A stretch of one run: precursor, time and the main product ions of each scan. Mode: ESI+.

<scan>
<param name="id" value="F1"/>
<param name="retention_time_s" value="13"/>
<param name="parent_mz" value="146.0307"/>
<mzs>84.082 84.046 85.087 120.955 130.951 138.966 84.960 133.982 130.087</mzs>
<intensities>100 29 10 10 6 6 6 6 5</intensities>
</scan>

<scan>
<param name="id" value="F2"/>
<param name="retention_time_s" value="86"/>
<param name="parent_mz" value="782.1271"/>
<mzs>144.082 161.109 622.024 145.085</mzs>
<intensities>100 20 18 16</intensities>
</scan>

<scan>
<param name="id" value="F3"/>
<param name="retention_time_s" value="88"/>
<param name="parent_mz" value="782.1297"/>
<mzs>144.082 161.108 145.084 622.034 623.031 162.111 146.089</mzs>
<intensities>100 22 19 17 4 4 3</intensities>
</scan>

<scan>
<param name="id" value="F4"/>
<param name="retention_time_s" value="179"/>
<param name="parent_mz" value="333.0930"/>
<mzs>241.086 287.087 289.098 333.089 223.077 171.080 259.089 242.089 195.082 290.103</mzs>
<intensities>100 56 48 27 20 13 13 13 13 13</intensities>
</scan>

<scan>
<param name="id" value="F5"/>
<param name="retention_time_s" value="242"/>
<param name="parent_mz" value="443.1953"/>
<mzs>277.096 259.085 241.076 223.065 260.090 278.100 443.202 193.055 242.075 203.061</mzs>
<intensities>100 93 54 18 11 10 8 4 4 4</intensities>
</scan>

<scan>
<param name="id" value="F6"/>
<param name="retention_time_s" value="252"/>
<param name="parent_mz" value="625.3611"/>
<mzs>622.029 623.031 540.005 558.014 477.991</mzs>
<intensities>100 24 10 5 5</intensities>
</scan>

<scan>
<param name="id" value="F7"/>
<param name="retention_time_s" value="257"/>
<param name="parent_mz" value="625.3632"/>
<mzs>622.028 623.032 540.006 477.992 475.994 558.017</mzs>
<intensities>100 25 11 4 4 3</intensities>
</scan>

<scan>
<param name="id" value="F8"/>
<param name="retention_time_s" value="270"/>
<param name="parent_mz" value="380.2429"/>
<mzs>226.217 244.229 380.246 227.217 362.231 245.233 223.095 121.064 199.068 70.069</mzs>
<intensities>100 45 31 14 12 7 5 5 4 4</intensities>
</scan>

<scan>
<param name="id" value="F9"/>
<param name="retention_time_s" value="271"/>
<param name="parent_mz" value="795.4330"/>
<mzs>629.372 647.382 795.428 630.372 206.118 648.384 277.191 631.373 482.299 425.239</mzs>
<intensities>100 56 51 45 42 30 25 12 11 9</intensities>
</scan>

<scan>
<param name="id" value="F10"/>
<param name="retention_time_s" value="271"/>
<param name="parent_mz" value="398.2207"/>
<mzs>107.050 206.117 277.194 207.121 278.193 209.080 108.053 149.059 121.064 129.139</mzs>
<intensities>100 90 42 17 8 8 7 7 6 5</intensities>
</scan>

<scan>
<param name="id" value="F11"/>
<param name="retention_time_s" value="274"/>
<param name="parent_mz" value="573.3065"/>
<mzs>255.187 555.295 256.190 573.307 241.171 243.185 389.245 556.299 390.251 244.189</mzs>
<intensities>100 29 24 23 19 12 11 10 8 7</intensities>
</scan>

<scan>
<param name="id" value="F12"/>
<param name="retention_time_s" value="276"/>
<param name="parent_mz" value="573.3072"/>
<mzs>255.187 256.191 389.246 243.187 555.295 573.304 241.173 148.078 390.255 313.115</mzs>
<intensities>100 24 21 20 20 18 12 10 9 8</intensities>
</scan>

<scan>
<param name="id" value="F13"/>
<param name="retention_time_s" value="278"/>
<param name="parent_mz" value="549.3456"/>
<mzs>300.185 299.178 549.346 425.264 301.188 424.265 291.116 426.276 547.357 211.093</mzs>
<intensities>100 61 31 18 17 9 5 4 3 3</intensities>
</scan>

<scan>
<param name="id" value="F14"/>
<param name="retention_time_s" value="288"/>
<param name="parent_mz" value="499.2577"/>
<mzs>305.128 287.118 269.107 306.133 499.259 323.139 251.096 288.122 270.113 231.091</mzs>
<intensities>100 60 36 15 11 9 7 6 5 5</intensities>
</scan>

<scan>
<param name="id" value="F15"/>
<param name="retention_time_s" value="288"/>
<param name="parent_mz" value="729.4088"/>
<mzs>499.259 305.127 500.258 287.117 269.104 323.143 501.270 306.133 517.263 137.060</mzs>
<intensities>100 56 28 14 12 9 8 8 5 5</intensities>
</scan>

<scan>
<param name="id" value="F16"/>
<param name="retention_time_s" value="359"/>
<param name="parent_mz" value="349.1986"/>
<mzs>349.200 293.132 185.054 123.080 95.088 126.046 157.018 205.121</mzs>
<intensities>100 18 8 8 7 7 7 6</intensities>
</scan>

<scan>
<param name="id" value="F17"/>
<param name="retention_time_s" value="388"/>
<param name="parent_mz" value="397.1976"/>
<mzs>397.201 95.087 147.120 109.102 395.211 133.104 161.130 289.214 203.181 296.297</mzs>
<intensities>100 12 11 11 11 10 9 9 8 7</intensities>
</scan>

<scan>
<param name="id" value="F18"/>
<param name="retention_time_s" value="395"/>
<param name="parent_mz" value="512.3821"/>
<mzs>512.384 237.110 209.081 267.122 137.057 327.290 235.134 477.286 175.025 249.110</mzs>
<intensities>100 13 9 8 7 7 7 7 7 6</intensities>
</scan>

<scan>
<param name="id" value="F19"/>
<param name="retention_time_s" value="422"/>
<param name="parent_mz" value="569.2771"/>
<mzs>569.274 567.256 566.252 123.041 251.126 479.235 209.081 293.127 523.272 123.083</mzs>
<intensities>100 17 15 5 5 4 4 4 3 3</intensities>
</scan>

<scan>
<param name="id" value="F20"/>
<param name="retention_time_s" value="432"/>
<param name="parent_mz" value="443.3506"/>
<mzs>443.348 123.042 237.111 295.148 119.086 159.113 135.117 137.060 251.123 133.100</mzs>
<intensities>100 14 13 12 10 8 7 7 7 6</intensities>
</scan>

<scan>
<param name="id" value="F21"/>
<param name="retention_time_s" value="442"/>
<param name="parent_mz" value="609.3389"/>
<mzs>609.343 237.110 99.046 181.084 311.147 137.057 607.347 140.071 305.145 265.107</mzs>
<intensities>100 7 5 4 4 4 4 4 4 4</intensities>
</scan>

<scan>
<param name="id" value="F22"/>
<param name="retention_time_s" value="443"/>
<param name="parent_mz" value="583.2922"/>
<mzs>583.293 523.237 123.043 197.080 555.295 209.077 551.260 181.087 283.117 295.155</mzs>
<intensities>100 12 8 8 7 7 6 5 5 5</intensities>
</scan>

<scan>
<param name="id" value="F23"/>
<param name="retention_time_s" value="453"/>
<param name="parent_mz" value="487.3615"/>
<mzs>487.363 209.084 133.100 123.042 91.055 164.922 197.081 137.097 485.352 97.068</mzs>
<intensities>100 11 8 7 6 5 5 5 5 4</intensities>
</scan>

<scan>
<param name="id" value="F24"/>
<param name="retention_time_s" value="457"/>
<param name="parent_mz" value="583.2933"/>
<mzs>583.293 535.270 295.151 137.059 223.093 209.081 181.085 177.092 555.294 538.254</mzs>
<intensities>100 14 10 7 7 7 7 6 6 6</intensities>
</scan>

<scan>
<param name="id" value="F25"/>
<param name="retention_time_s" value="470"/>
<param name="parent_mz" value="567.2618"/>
<mzs>524.244 567.263 510.228 525.248 565.281 511.227 539.262 526.257 509.224 523.274</mzs>
<intensities>100 86 34 31 16 13 11 11 10 10</intensities>
</scan>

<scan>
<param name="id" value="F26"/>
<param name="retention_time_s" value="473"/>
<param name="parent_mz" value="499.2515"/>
<mzs>237.112 123.042 295.150 181.086 137.060 163.073 179.068 209.072 497.274 197.077</mzs>
<intensities>100 74 49 43 41 38 33 30 28 25</intensities>
</scan>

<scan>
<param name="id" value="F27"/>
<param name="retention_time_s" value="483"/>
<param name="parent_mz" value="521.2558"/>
<mzs>521.255 519.263 493.258 449.271 463.248 448.230 449.236 519.364 237.117 478.241</mzs>
<intensities>100 10 4 4 3 3 3 3 3 3</intensities>
</scan>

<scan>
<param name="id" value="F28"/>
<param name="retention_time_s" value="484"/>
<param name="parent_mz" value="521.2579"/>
<mzs>521.255 519.267 462.239 235.133 123.043 237.114 449.272 197.082 193.083 181.083</mzs>
<intensities>100 17 8 7 6 6 6 5 4 4</intensities>
</scan>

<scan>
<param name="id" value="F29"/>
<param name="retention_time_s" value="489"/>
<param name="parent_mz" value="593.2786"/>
<mzs>593.276 533.254 534.258 123.044 535.269 505.227 137.060 197.076 307.153 235.132</mzs>
<intensities>100 17 7 4 4 3 3 2 2 2</intensities>
</scan>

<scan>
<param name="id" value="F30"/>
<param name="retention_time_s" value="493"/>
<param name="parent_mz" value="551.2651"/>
<mzs>551.264 123.043 237.108 365.194 197.081 523.268 295.150 251.129 121.064 265.104</mzs>
<intensities>100 12 8 7 7 6 5 5 5 4</intensities>
</scan>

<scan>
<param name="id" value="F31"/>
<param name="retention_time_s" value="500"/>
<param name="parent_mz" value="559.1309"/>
<mzs>559.130 295.154 123.043 179.108 195.097 311.148 181.088 369.191 235.134 193.082</mzs>
<intensities>100 16 12 10 10 10 10 10 9 9</intensities>
</scan>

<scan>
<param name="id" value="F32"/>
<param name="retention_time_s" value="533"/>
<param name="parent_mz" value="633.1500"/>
<mzs>633.152 295.153 195.100 123.042 237.109 631.323 255.122 329.160 197.075 269.136</mzs>
<intensities>100 11 9 9 9 8 7 7 6 6</intensities>
</scan>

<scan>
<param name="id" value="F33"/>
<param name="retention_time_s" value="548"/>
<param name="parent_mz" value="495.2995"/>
<mzs>495.300 193.085 195.100 295.155 237.111 179.069 181.083 123.044 209.082 251.125</mzs>
<intensities>100 11 10 9 9 8 8 7 6 5</intensities>
</scan>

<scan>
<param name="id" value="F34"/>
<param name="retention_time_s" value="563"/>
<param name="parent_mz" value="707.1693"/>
<mzs>707.169 237.112 123.040 195.097 311.146 357.070 137.057 223.093 197.081 221.116</mzs>
<intensities>100 8 6 5 5 5 4 4 4 3</intensities>
</scan>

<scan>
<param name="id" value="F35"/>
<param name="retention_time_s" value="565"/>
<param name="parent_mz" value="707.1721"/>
<mzs>707.168 351.180 200.954 209.077 367.172 195.100 337.163 137.057 237.109 705.373</mzs>
<intensities>100 9 9 8 8 8 7 7 7 7</intensities>
</scan>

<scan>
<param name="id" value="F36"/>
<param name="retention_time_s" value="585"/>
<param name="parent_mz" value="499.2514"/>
<mzs>123.043 237.109 195.100 295.152 251.129 181.083 197.082 311.147 223.093 179.071</mzs>
<intensities>100 76 49 39 37 36 34 33 30 25</intensities>
</scan>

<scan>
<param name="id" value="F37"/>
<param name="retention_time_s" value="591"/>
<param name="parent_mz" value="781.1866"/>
<mzs>781.185 137.058 123.043 237.108 369.185 295.152 351.175 425.218 211.094 181.084</mzs>
<intensities>100 16 13 13 10 10 9 8 8 8</intensities>
</scan>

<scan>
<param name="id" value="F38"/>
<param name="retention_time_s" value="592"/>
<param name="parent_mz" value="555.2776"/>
<mzs>237.109 123.042 295.155 195.099 181.085 197.082 179.068 311.145 193.084 309.166</mzs>
<intensities>100 60 35 31 31 29 29 27 27 24</intensities>
</scan>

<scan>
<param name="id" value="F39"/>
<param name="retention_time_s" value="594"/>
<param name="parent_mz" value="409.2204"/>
<mzs>237.109 409.220 179.069 223.094 123.043 351.176 195.102 407.207 179.106 349.161</mzs>
<intensities>100 61 55 43 41 28 27 27 24 21</intensities>
</scan>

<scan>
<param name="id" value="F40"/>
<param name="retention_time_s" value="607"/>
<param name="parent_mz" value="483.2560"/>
<mzs>237.110 195.098 123.042 295.152 179.067 181.085 481.246 483.257 235.134 209.082</mzs>
<intensities>100 48 44 38 29 23 23 22 19 19</intensities>
</scan>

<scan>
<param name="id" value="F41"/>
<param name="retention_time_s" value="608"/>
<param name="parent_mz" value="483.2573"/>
<mzs>237.111 123.043 295.153 195.100 181.086 483.258 481.272 235.131 179.069 209.079</mzs>
<intensities>100 67 58 40 36 34 30 30 28 27</intensities>
</scan>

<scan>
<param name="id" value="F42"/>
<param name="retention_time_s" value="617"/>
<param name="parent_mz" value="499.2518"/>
<mzs>237.111 181.085 123.042 179.070 251.125 193.083 195.101 497.273 253.105 295.155</mzs>
<intensities>100 49 46 41 37 37 35 32 30 29</intensities>
</scan>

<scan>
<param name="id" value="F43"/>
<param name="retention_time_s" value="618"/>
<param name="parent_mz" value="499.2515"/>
<mzs>237.109 123.042 181.084 195.099 295.152 311.146 179.070 251.127 253.105 193.085</mzs>
<intensities>100 89 59 54 47 42 39 37 34 32</intensities>
</scan>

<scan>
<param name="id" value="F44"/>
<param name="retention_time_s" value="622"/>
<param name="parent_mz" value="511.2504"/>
<mzs>123.043 237.110 209.079 181.084 267.120 295.152 253.104 195.102 325.167 165.052</mzs>
<intensities>100 60 42 32 30 22 22 21 20 19</intensities>
</scan>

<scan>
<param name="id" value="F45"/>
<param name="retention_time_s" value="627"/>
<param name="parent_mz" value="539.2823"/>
<mzs>237.110 295.151 195.100 123.043 235.131 181.082 251.127 539.281 351.176 537.270</mzs>
<intensities>100 71 64 56 41 40 39 34 34 33</intensities>
</scan>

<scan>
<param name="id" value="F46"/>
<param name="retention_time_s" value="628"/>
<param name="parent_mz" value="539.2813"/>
<mzs>237.111 123.042 295.153 195.100 251.125 181.084 209.078 177.090 179.069 537.270</mzs>
<intensities>100 80 73 53 53 52 42 42 39 38</intensities>
</scan>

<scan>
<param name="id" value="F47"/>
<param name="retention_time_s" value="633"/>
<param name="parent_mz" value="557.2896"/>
<mzs>237.110 123.042 181.084 311.147 195.100 137.059 251.127 295.151 193.084 179.070</mzs>
<intensities>100 86 55 52 51 50 46 46 39 35</intensities>
</scan>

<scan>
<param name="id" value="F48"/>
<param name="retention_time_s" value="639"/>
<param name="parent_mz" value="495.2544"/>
<mzs>237.111 123.043 179.069 193.084 137.058 251.126 267.118 493.243 235.131 195.099</mzs>
<intensities>100 76 49 33 33 33 31 31 30 29</intensities>
</scan>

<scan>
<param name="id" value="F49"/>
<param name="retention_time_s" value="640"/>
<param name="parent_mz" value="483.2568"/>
<mzs>237.110 295.152 181.085 179.069 195.100 123.042 193.083 235.132 209.079 293.135</mzs>
<intensities>100 56 46 37 36 36 27 24 24 22</intensities>
</scan>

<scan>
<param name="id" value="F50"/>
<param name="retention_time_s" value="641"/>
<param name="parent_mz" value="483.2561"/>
<mzs>237.110 195.100 123.042 295.153 179.069 235.132 481.242 251.128 483.257 209.080</mzs>
<intensities>100 50 47 40 39 31 29 29 28 27</intensities>
</scan>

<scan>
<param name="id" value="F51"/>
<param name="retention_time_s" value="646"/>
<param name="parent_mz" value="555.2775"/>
<mzs>237.109 295.151 123.042 195.100 181.083 251.125 311.148 553.296 235.130 253.104</mzs>
<intensities>100 77 75 67 51 44 39 36 35 33</intensities>
</scan>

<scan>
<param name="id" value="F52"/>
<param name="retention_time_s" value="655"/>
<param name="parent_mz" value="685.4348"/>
<mzs>685.435 237.108 123.042 295.155 209.078 329.158 137.057 193.084 341.158 195.098</mzs>
<intensities>100 8 7 7 6 6 5 5 5 4</intensities>
</scan>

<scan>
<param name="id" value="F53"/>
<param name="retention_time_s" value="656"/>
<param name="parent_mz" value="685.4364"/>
<mzs>685.437 237.110 226.950 137.059 323.147 123.042 295.151 193.086 209.078 216.923</mzs>
<intensities>100 6 5 5 4 4 4 4 3 3</intensities>
</scan>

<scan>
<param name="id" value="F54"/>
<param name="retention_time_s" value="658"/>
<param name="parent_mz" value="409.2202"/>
<mzs>237.111 179.069 351.179 409.217 123.042 181.085 195.099 223.094 177.088 295.151</mzs>
<intensities>100 72 40 33 29 23 23 23 21 20</intensities>
</scan>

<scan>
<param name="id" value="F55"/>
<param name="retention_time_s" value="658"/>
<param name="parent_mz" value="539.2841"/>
<mzs>237.110 295.152 181.086 123.042 235.132 195.101 539.284 251.127 193.085 223.095</mzs>
<intensities>100 76 66 54 48 43 38 31 30 28</intensities>
</scan>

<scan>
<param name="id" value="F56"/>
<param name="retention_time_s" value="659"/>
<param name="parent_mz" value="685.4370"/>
<mzs>685.436 123.043 237.110 195.099 323.148 181.085 295.149 209.081 197.079 226.951</mzs>
<intensities>100 2 2 2 2 1 1 1 1 1</intensities>
</scan>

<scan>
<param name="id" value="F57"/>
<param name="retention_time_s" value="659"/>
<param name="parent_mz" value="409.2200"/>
<mzs>237.111 179.068 409.219 223.096 351.180 195.099 407.205 293.134 277.141 123.042</mzs>
<intensities>100 53 30 29 24 20 20 19 18 18</intensities>
</scan>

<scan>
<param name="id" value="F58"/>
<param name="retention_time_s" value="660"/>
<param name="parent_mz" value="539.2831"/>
<mzs>237.110 295.151 123.042 181.084 251.124 137.058 193.083 195.099 537.267 235.131</mzs>
<intensities>100 71 61 44 42 42 40 37 34 34</intensities>
</scan>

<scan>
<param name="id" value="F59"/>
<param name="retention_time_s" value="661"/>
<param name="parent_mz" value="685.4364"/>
<mzs>685.436 123.042 237.110 209.079 181.085 295.151 195.099 369.188 197.079 137.058</mzs>
<intensities>100 3 3 2 2 2 2 2 2 2</intensities>
</scan>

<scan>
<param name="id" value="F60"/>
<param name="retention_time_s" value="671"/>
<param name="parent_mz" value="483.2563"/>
<mzs>237.110 295.151 123.043 195.100 351.176 179.068 181.083 481.272 193.083 223.094</mzs>
<intensities>100 69 67 41 30 29 27 27 26 25</intensities>
</scan>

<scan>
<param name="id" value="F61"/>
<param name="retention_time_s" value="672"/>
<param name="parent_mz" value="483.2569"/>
<mzs>237.110 123.042 295.152 195.100 181.085 179.069 223.096 235.132 483.258 481.235</mzs>
<intensities>100 65 58 45 40 36 36 28 27 24</intensities>
</scan>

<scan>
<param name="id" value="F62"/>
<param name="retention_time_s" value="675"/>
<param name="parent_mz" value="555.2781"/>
<mzs>123.043 237.109 295.152 195.099 197.079 181.083 553.300 311.148 179.068 137.058</mzs>
<intensities>100 85 75 52 41 40 38 35 35 33</intensities>
</scan>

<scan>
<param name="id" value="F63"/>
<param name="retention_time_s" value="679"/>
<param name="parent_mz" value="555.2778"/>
<mzs>123.042 237.111 195.100 181.085 295.152 553.298 251.126 197.079 137.057 193.084</mzs>
<intensities>100 70 60 56 50 43 43 42 39 38</intensities>
</scan>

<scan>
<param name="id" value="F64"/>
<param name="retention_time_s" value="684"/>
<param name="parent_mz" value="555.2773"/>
<mzs>237.111 295.153 123.042 195.100 311.151 181.084 197.079 251.125 555.281 553.281</mzs>
<intensities>100 73 70 60 55 53 46 42 33 32</intensities>
</scan>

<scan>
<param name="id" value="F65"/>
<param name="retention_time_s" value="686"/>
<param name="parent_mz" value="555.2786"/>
<mzs>237.110 123.042 181.085 195.100 295.152 197.080 251.127 553.297 311.147 351.180</mzs>
<intensities>100 89 87 79 74 53 52 51 50 46</intensities>
</scan>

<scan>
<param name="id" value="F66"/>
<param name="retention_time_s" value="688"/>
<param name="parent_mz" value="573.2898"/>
<mzs>123.043 237.111 137.058 181.084 195.101 197.080 311.149 295.153 255.122 251.126</mzs>
<intensities>100 83 59 55 52 50 50 41 28 28</intensities>
</scan>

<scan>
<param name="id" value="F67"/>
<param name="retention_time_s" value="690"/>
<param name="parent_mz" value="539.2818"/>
<mzs>237.110 282.281 295.152 181.085 195.100 123.043 251.127 235.131 179.068 209.078</mzs>
<intensities>100 80 77 64 56 55 46 41 35 34</intensities>
</scan>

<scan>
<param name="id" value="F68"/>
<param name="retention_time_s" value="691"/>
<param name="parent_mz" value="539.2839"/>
<mzs>282.280 237.112 123.043 295.152 181.084 235.129 195.100 293.136 193.084 251.126</mzs>
<intensities>100 95 74 67 41 39 39 37 36 36</intensities>
</scan>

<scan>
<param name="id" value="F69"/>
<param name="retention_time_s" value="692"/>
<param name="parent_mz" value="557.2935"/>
<mzs>237.110 123.042 295.153 181.084 195.100 311.147 179.069 557.295 137.058 251.126</mzs>
<intensities>100 99 76 69 68 56 53 46 45 42</intensities>
</scan>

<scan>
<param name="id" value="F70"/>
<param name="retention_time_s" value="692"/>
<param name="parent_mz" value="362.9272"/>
<mzs>90.977 158.965 237.110 226.952 361.235 193.085 307.153 123.042 361.161 305.208</mzs>
<intensities>100 47 39 32 28 21 19 17 17 16</intensities>
</scan>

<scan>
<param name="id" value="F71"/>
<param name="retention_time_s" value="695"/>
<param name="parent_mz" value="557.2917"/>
<mzs>237.111 123.042 295.151 311.147 181.085 195.099 226.954 251.127 137.058 197.080</mzs>
<intensities>100 73 59 58 51 49 43 40 39 37</intensities>
</scan>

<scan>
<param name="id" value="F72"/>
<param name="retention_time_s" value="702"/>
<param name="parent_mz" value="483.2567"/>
<mzs>237.110 295.153 179.069 123.042 195.099 181.084 193.083 483.254 235.133 481.277</mzs>
<intensities>100 76 61 59 53 38 27 26 23 22</intensities>
</scan>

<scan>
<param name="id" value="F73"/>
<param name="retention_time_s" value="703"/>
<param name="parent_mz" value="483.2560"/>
<mzs>237.110 295.151 123.043 195.102 179.069 181.085 223.096 193.083 209.078 483.257</mzs>
<intensities>100 67 62 61 45 39 31 28 23 22</intensities>
</scan>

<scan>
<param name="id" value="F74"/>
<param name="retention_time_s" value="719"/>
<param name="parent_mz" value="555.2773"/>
<mzs>237.111 123.043 195.100 295.154 181.085 235.131 197.079 553.300 251.128 209.079</mzs>
<intensities>100 99 73 68 63 41 40 40 37 33</intensities>
</scan>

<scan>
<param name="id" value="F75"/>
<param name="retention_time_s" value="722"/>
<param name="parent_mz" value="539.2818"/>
<mzs>237.110 295.151 123.043 181.085 251.126 200.955 195.102 179.068 197.077 223.094</mzs>
<intensities>100 93 65 64 55 51 48 40 35 34</intensities>
</scan>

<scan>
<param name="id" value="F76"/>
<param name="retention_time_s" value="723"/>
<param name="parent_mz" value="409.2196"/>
<mzs>237.111 179.069 409.218 351.177 223.096 123.043 181.085 195.099 179.105 407.208</mzs>
<intensities>100 72 50 43 39 28 27 26 24 20</intensities>
</scan>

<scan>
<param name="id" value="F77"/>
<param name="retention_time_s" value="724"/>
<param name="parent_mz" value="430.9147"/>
<mzs>158.966 90.978 226.952 123.043 209.079 137.061 237.110 428.233 429.271 223.099</mzs>
<intensities>100 80 40 37 16 13 12 11 10 8</intensities>
</scan>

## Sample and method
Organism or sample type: Ceratotherium simum simum
MS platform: maXis
Study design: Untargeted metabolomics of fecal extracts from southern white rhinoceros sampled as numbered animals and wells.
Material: feces
Extract: methanol
Method: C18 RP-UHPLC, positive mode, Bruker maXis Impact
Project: SD Zoo - TheWilds - Maxis
